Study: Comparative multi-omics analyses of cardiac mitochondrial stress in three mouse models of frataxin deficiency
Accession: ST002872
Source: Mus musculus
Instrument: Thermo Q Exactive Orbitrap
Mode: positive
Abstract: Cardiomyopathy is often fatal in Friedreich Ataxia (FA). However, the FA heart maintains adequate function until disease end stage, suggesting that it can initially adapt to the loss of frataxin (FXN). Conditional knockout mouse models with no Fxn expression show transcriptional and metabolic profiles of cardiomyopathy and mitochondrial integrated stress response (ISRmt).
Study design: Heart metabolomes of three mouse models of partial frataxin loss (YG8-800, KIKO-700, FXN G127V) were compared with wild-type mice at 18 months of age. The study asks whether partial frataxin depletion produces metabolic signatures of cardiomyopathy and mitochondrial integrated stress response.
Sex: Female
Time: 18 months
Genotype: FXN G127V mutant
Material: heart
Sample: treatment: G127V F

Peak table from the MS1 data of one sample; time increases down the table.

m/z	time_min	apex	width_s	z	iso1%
339.065	9.36	5.2e4	10	-	-
128.082	9.36	3.5e4	28	-	-
383.041	9.36	3.4e4	8	-	-
279.051	9.36	3.4e4	13	-	-
298.046	9.38	3.2e5	18	1	8
282.068	9.38	2.1e5	17	-	-
279.001	9.38	1.1e5	18	-	-
377.024	9.38	9.8e4	14	-	-
277.137	9.38	7.1e4	17	-	-
415.063	9.38	6.4e4	14	-	-
216.084	9.38	6.3e4	10	-	-
406.132	9.38	6.1e4	16	-	-
257.019	9.38	5.8e4	14	-	-
355.042	9.38	5.0e4	10	-	-
320.028	9.38	4.9e4	17	-	-
177.125	9.38	4.4e4	14	-	-
241.042	9.38	4.4e4	9	-	-
127.100	9.38	3.9e4	24	-	-
361.047	9.38	3.8e4	13	-	-
396.069	9.38	3.5e4	6	-	-
363.100	9.38	3.4e4	9	-	-
373.322	9.38	3.4e4	36	-	-
284.134	9.40	3.1e5	17	1	10
203.015	9.40	2.9e5	20	-	-
334.186	9.40	1.6e5	10	-	-
174.113	9.40	1.4e5	17	-	-
117.066	9.40	8.2e4	31	-	-
307.100	9.40	6.0e4	13	-	-
280.092	9.40	5.9e4	12	-	-
89.115	9.40	4.8e4	39	-	-
169.097	9.40	4.6e4	33	-	-
200.034	9.40	4.0e4	31	-	-
211.097	9.40	3.4e4	28	-	-
178.086	9.40	3.3e4	36	-	-
188.092	9.40	3.3e4	38	-	-
258.110	9.42	2.8e5	15	-	-
205.068	9.42	2.4e5	14	-	-
306.116	9.42	7.3e4	15	-	-
322.161	9.42	6.3e4	10	-	-
231.098	9.42	4.7e4	14	-	-
